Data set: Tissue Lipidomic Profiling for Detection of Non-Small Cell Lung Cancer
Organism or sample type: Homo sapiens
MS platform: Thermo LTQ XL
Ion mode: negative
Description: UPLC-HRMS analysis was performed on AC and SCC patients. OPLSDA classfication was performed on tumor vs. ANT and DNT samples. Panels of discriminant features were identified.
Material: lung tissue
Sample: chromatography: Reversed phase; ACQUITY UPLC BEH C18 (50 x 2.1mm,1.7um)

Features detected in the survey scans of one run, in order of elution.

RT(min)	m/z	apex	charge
3.04	133.9980	6.1e5	-
3.04	509.3295	6.1e5	1
3.06	466.3067	1.1e6	-
3.06	814.5227	7.2e5	1
3.08	507.3502	2.7e6	1
3.08	780.5170	7.0e5	-
3.08	798.5269	7.0e5	1
3.10	112.9840	4.6e6	-
3.10	124.9977	2.8e6	-
3.10	126.9035	7.0e5	-
3.10	815.4857	6.9e5	1
3.12	796.5122	1.4e6	1
3.12	754.5017	8.7e5	1
3.12	490.3562	5.8e5	1
3.17	834.5492	8.6e5	1
3.27	791.4858	7.1e5	1
3.27	865.5013	6.9e5	1
3.29	818.5537	7.1e5	1
3.39	860.5643	6.2e5	1
3.47	767.4856	1.2e6	1
3.49	841.5013	7.9e5	1
3.62	817.5014	3.7e6	1
3.82	112.9839	2.8e6	-
3.84	239.0587	1.5e6	-
3.84	803.1953	1.4e6	1
3.84	165.0394	1.1e6	1
3.84	223.0273	8.9e5	-
3.84	446.3755	7.1e5	1
3.86	793.5012	4.4e6	1
3.86	124.9976	8.0e5	-
3.88	767.4854	1.3e6	1
4.01	769.5017	1.3e7	1
4.09	112.9839	2.6e6	-
4.15	848.5431	8.1e5	1
4.19	112.9839	2.3e6	-
4.25	819.5169	7.2e6	1
4.31	112.9839	2.3e6	-
4.35	831.5011	6.9e5	-
4.36	857.5167	2.5e6	1
4.40	719.5334	8.6e6	1
4.42	767.4853	1.8e6	1
4.46	722.4965	3.0e6	1
4.46	112.9839	1.9e6	-
4.48	719.4856	1.9e6	1
4.50	795.5165	1.0e7	1
4.50	821.5299	2.1e6	1
4.50	552.4618	8.0e5	1
4.52	745.5491	1.0e7	1
4.52	874.5585	1.4e6	1
4.52	145.9980	5.9e5	-
4.56	743.4855	5.4e6	1
4.56	798.5274	2.7e6	1
4.60	882.5203	5.4e6	1
4.60	118.0030	9.2e5	-
4.62	748.5118	3.0e6	1
4.68	1151.7037	1.7e6	1
4.76	775.5303	2.7e6	1
4.76	877.2136	1.8e6	1
4.76	223.0273	1.0e6	-
4.76	313.0777	6.4e5	-
4.78	239.0586	1.4e6	-
4.87	771.5758	1.1e6	-
4.89	133.9981	8.3e5	-
4.89	871.5484	8.1e5	1
4.89	847.5486	8.1e5	1
4.91	771.5173	3.5e8	1
4.91	745.5012	1.1e8	1
4.91	793.5008	8.0e7	1
4.91	850.5583	5.4e6	1
4.91	778.5134	4.0e6	1
4.91	767.4860	1.6e6	1
4.91	831.5003	1.5e6	-
4.91	717.4714	1.5e6	-
4.91	112.9840	1.3e6	-
4.91	786.5060	1.2e6	-
4.91	787.5107	1.0e6	-
4.91	783.5148	9.2e5	1
4.91	804.5292	7.8e5	1
4.91	139.0056	7.4e5	-
4.91	706.4670	6.1e5	-
4.93	821.5319	5.4e7	1
4.93	795.5153	3.6e7	1
4.93	881.5165	3.3e7	1
4.93	819.5163	2.9e7	1
4.93	807.5005	1.5e7	1
4.93	743.4852	1.3e7	1
4.93	907.5318	5.9e6	1
4.93	149.9930	3.9e6	1
4.93	757.5015	3.3e6	1
4.93	191.0184	2.6e6	-
4.93	118.0031	2.1e6	-
4.93	806.4953	2.0e6	-
4.93	731.4845	1.2e6	-
4.93	781.4968	1.1e6	-
4.93	192.8809	8.4e5	-
4.93	133.0128	7.0e5	-
4.95	857.5172	3.0e8	1
4.95	797.5317	3.6e7	1
4.95	733.5018	3.4e6	1
4.95	832.5109	3.4e6	-
4.95	145.9981	1.4e6	-
4.95	690.5058	1.0e6	1
4.95	265.1474	9.3e5	-
4.95	126.9035	9.2e5	-
4.95	121.0027	9.1e5	-
4.95	845.5267	8.9e5	1
4.95	736.4905	8.0e5	1
4.95	214.3811	7.5e5	-
4.95	766.5383	6.1e5	-
4.99	231.9306	3.9e6	-
4.99	187.9405	2.6e6	-
4.99	732.4836	1.1e6	-
4.99	157.9981	6.5e5	-
5.01	883.5326	1.4e8	1
5.01	693.4698	2.4e7	1
5.01	759.5166	7.4e6	1
5.01	909.5470	4.4e6	1
5.01	733.5482	1.7e6	1
5.01	181.0142	9.4e5	-
5.01	148.9978	7.5e5	-
5.04	126.9689	9.3e5	-
5.06	782.4959	4.9e6	1
5.10	833.5170	3.1e7	1
5.10	719.4856	2.4e7	1
5.12	826.5588	9.2e6	1
5.12	112.9839	1.0e6	-
5.14	769.5012	3.5e7	1
5.16	585.3274	7.1e5	-
5.20	861.5389	1.8e6	-
5.22	762.5034	1.1e6	1
5.27	145.9980	6.5e5	-
5.31	758.4963	3.7e6	1
5.31	736.4900	8.5e5	1
5.37	800.5437	5.1e6	1
5.42	745.5019	2.6e7	1
5.44	788.5445	1.2e6	1
5.50	850.5588	7.7e6	1
5.54	738.5067	2.3e6	1
5.54	876.5742	8.3e5	1
5.61	112.9839	1.2e6	1
5.68	554.4775	1.4e6	1
5.68	145.9980	6.9e5	-
5.71	871.5310	1.7e6	1
5.73	843.5377	1.1e6	1
5.75	747.5651	5.6e7	1
5.75	750.5280	2.7e7	1
5.75	721.5011	4.5e6	1
5.75	784.5120	2.9e6	1
5.78	796.5189	2.2e6	-
5.78	869.5528	1.4e6	1
5.78	687.5417	1.3e6	1
5.78	707.4850	7.9e5	1
5.80	747.5166	4.3e7	1
5.80	771.5167	1.9e7	1
5.80	793.4997	7.8e5	1
5.82	773.5328	7.2e7	1
5.82	797.5321	4.6e6	1
5.82	823.5464	1.1e6	-
5.82	764.5191	9.9e5	1
5.82	750.5715	8.1e5	-
5.85	580.4934	4.6e6	1
5.85	799.5468	2.0e6	-
5.85	648.4807	1.8e6	1
5.85	906.6147	6.6e5	1
5.87	733.5015	1.3e6	1
5.87	112.9839	1.3e6	-
5.93	826.5591	4.2e7	1
5.93	762.5061	3.5e6	1
5.93	783.5172	8.5e5	-
5.95	773.5758	9.4e5	1
6.00	852.5743	8.4e6	1
6.00	909.5481	2.6e6	1
6.00	720.4955	2.5e6	-
6.00	133.9980	6.1e5	-
6.02	776.5436	2.8e7	1
6.02	788.5212	1.6e6	1
6.02	951.2327	8.2e5	1
6.07	112.9839	1.2e6	-
6.07	118.0030	1.1e6	-
6.16	834.5275	2.0e7	-
6.18	124.9976	1.1e6	-
6.22	802.5597	8.1e7	1
6.22	821.5317	5.8e6	1
6.22	759.5174	2.7e6	-
6.22	742.5365	8.6e5	1
6.24	809.5161	1.3e6	-
6.26	761.5313	1.3e6	1
6.26	112.9839	1.1e6	-
6.29	835.5319	1.8e7	1
6.33	885.5490	8.3e7	1
6.33	828.5744	2.0e7	1
6.33	911.5626	1.6e6	1
6.33	734.4971	6.0e5	-
6.37	721.5013	2.6e7	1
6.41	749.5779	2.3e6	1
6.48	738.5065	8.5e6	1
6.55	764.5188	6.8e6	1
6.55	568.4933	7.9e5	1
6.58	747.5172	5.1e7	-
6.58	760.5121	5.5e6	1
